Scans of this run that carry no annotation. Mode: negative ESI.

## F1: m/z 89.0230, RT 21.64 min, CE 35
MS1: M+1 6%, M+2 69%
# m/z  norm. int.
73.010  50
73.053  42
89.023  1000

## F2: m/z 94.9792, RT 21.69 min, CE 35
# m/z  norm. int.
58.970  22
76.969  1000
94.979  568

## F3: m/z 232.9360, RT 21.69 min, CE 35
# m/z  norm. int.
214.927  1000

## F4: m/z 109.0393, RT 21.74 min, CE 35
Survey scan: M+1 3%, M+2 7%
# m/z  norm. int.
56.060  362
68.013  1000
71.342  391
73.937  464

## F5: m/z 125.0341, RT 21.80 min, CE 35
# m/z  norm. int.
54.963  155
67.029  277
125.034  1000

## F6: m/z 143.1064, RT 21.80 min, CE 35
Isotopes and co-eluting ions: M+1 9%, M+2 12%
# m/z  norm. int.
78.999  41
99.044  37
143.106  1000

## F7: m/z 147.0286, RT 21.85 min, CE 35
# m/z  norm. int.
85.028  289
87.007  373
92.101  291
147.028  1000

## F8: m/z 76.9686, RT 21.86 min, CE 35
# m/z  norm. int.
58.970  23
59.966  8
76.969  1000

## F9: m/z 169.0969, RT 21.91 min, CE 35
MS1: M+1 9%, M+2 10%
# m/z  norm. int.
68.013  32
71.012  62
81.024  21
82.028  27
97.983  23
125.096  59
140.070  31
161.031  31
169.097  1000

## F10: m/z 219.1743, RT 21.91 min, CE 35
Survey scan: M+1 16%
# m/z  norm. int.
91.186  10
219.174  1000

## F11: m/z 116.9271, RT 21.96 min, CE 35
# m/z  norm. int.
60.992  26
73.028  92
99.924  202
116.927  1000

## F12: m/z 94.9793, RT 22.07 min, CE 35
# m/z  norm. int.
58.970  22
76.969  1000
94.979  588

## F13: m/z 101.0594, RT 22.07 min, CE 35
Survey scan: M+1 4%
# m/z  norm. int.
56.994  43
57.033  12
60.992  33
101.059  1000

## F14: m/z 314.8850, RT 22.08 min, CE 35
# m/z  norm. int.
274.893  132
296.874  919
314.884  1000

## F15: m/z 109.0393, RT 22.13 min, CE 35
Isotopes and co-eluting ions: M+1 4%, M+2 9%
# m/z  norm. int.
59.998  657
67.017  770
68.013  971
76.043  771
83.012  1000

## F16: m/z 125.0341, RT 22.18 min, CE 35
# m/z  norm. int.
67.029  250
74.001  149
125.034  1000

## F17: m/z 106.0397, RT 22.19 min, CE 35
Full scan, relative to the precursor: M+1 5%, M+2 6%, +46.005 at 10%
# m/z  norm. int.
61.994  34
64.018  95
65.013  120
69.928  32
87.924  46
103.998  36
106.040  1000

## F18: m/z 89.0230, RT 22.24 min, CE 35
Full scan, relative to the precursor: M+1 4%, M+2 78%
# m/z  norm. int.
52.012  46
73.010  50
89.023  1000

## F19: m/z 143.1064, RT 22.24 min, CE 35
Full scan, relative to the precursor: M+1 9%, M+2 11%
# m/z  norm. int.
99.044  72
131.954  36
143.106  1000

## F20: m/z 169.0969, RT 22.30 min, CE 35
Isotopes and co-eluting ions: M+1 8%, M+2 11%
# m/z  norm. int.
71.012  51
74.055  27
85.029  25
90.047  26
125.096  63
146.103  28
153.886  27
169.097  1000

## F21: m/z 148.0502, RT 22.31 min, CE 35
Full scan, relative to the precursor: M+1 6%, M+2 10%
# m/z  norm. int.
79.010  876
106.039  1000
111.092  944
117.157  927

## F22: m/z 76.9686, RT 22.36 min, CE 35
# m/z  norm. int.
58.970  23
59.966  7
76.969  1000

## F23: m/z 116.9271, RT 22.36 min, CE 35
# m/z  norm. int.
56.054  10
56.937  10
59.039  11
60.991  41
71.049  15
73.028  119
90.008  17
99.924  218
116.927  1000

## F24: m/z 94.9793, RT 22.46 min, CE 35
# m/z  norm. int.
58.971  20
76.969  1000
94.979  594

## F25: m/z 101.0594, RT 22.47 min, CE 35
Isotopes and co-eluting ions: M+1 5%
# m/z  norm. int.
52.093  13
56.994  49
60.992  33
64.608  11
72.259  13
90.402  13
101.059  1000

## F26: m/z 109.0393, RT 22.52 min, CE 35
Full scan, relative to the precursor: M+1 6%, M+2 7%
# m/z  norm. int.
52.121  337
68.013  1000
80.564  333
83.049  363

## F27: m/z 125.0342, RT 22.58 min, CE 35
# m/z  norm. int.
67.029  189
97.029  149
97.853  142
102.858  133
125.034  1000

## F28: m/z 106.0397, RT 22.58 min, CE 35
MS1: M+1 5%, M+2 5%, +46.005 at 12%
# m/z  norm. int.
64.018  105
65.013  124
106.040  1000

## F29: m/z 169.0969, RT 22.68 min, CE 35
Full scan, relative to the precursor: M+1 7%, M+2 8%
# m/z  norm. int.
67.895  28
68.013  34
71.012  81
125.096  79
151.111  37
169.097  1000

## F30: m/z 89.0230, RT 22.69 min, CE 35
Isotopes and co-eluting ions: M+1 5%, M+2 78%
# m/z  norm. int.
51.565  36
54.327  41
56.686  37
70.789  46
85.872  41
89.023  1000

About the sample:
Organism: Mus musculus
Mass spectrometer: Thermo Q Exactive Orbitrap
Method: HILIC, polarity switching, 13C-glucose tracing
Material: placenta
Genotype: wild type
Run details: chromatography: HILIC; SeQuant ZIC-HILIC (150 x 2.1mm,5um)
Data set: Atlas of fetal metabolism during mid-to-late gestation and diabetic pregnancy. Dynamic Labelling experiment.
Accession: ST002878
